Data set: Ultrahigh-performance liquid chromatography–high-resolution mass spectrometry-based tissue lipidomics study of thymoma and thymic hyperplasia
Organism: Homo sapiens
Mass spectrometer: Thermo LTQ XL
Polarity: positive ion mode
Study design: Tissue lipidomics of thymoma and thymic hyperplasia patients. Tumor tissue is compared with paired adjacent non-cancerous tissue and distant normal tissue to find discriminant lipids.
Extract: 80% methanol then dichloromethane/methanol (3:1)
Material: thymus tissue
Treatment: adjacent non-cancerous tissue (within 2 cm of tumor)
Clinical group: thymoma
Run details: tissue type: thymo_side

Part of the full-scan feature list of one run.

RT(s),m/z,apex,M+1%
900,103.645,3.5e3,-
900,272.937,3.3e3,-
901,803.699,1.4e4,59
901,1018.859,1.2e4,73
901,568.564,1.2e4,30
901,933.711,1.0e4,46
901,934.767,6.0e3,-
901,716.636,5.7e3,-
901,139.122,4.7e3,-
901,870.690,4.4e3,-
901,1020.765,3.6e3,92
901,112.050,3.3e3,-
902,936.727,4.0e3,-
902,116.081,3.4e3,-
903,693.684,3.0e4,45
903,974.746,1.6e4,76
903,890.741,1.1e4,-
903,991.831,9.9e3,-
905,885.660,4.4e4,45
905,837.678,3.7e4,46
905,196.818,1.2e4,-
905,953.646,8.5e3,56
905,203.927,7.5e3,-
905,701.569,7.5e3,-
905,1019.638,6.5e3,62
905,962.796,6.4e3,-
905,1046.778,5.8e3,68
905,800.302,4.4e3,-
905,916.775,4.2e3,-
905,204.178,3.7e3,-
905,117.101,3.4e3,-
906,774.269,4.1e4,34
906,667.669,2.9e4,32
906,598.574,2.0e4,38
906,911.748,1.8e4,-
906,808.699,1.6e4,46
906,827.675,8.4e3,99
906,891.744,8.0e3,-
906,980.845,7.3e3,91
906,893.761,7.2e3,59
906,982.802,7.0e3,-
906,829.692,5.2e3,-
906,864.725,5.0e3,82
906,726.621,4.0e3,-
907,708.611,5.7e4,37
907,736.642,5.5e4,39
907,815.731,2.8e4,-
907,634.647,2.3e4,37
907,887.749,2.0e4,-
907,858.714,1.3e4,68
907,762.657,1.3e4,60
907,916.756,1.3e4,55
907,734.627,1.2e4,-
907,630.614,8.2e3,-
907,815.760,7.1e3,81
907,953.816,6.4e3,-
907,782.685,5.6e3,-
907,687.552,4.0e3,-
907,228.195,4.0e3,-
907,866.741,3.7e3,-
907,180.101,3.5e3,-
907,760.217,3.5e3,-
907,1074.810,3.5e3,-
907,494.563,3.2e3,-
908,912.762,5.4e4,-
908,940.792,3.8e4,59
908,918.771,2.5e4,-
908,896.752,1.5e4,43
908,944.786,1.4e4,64
908,992.808,9.2e3,-
908,1000.812,4.9e3,-
908,702.572,3.4e3,-
908,917.719,3.3e3,-
909,870.691,4.5e3,-
909,104.114,3.4e3,-
910,884.731,1.6e4,52
910,796.701,1.5e4,50
910,532.543,1.5e4,33
910,650.642,9.5e3,53
910,936.821,6.7e3,-
910,927.722,5.0e3,-
911,976.814,6.8e4,-
911,802.628,1.5e4,44
911,800.709,4.4e3,-
911,805.808,3.9e3,-
911,828.644,3.8e3,-
912,101.030,6.5e4,-
912,938.777,4.9e4,50
912,907.222,1.5e4,84
912,768.668,1.1e4,-
912,103.811,9.5e3,-
912,949.278,8.2e3,-
912,907.175,7.5e3,-
912,948.280,7.4e3,-
912,908.342,5.7e3,-
912,967.793,3.9e3,-
912,162.148,3.6e3,-
913,910.746,3.2e4,-
913,957.266,2.2e4,80
913,907.302,1.5e4,90
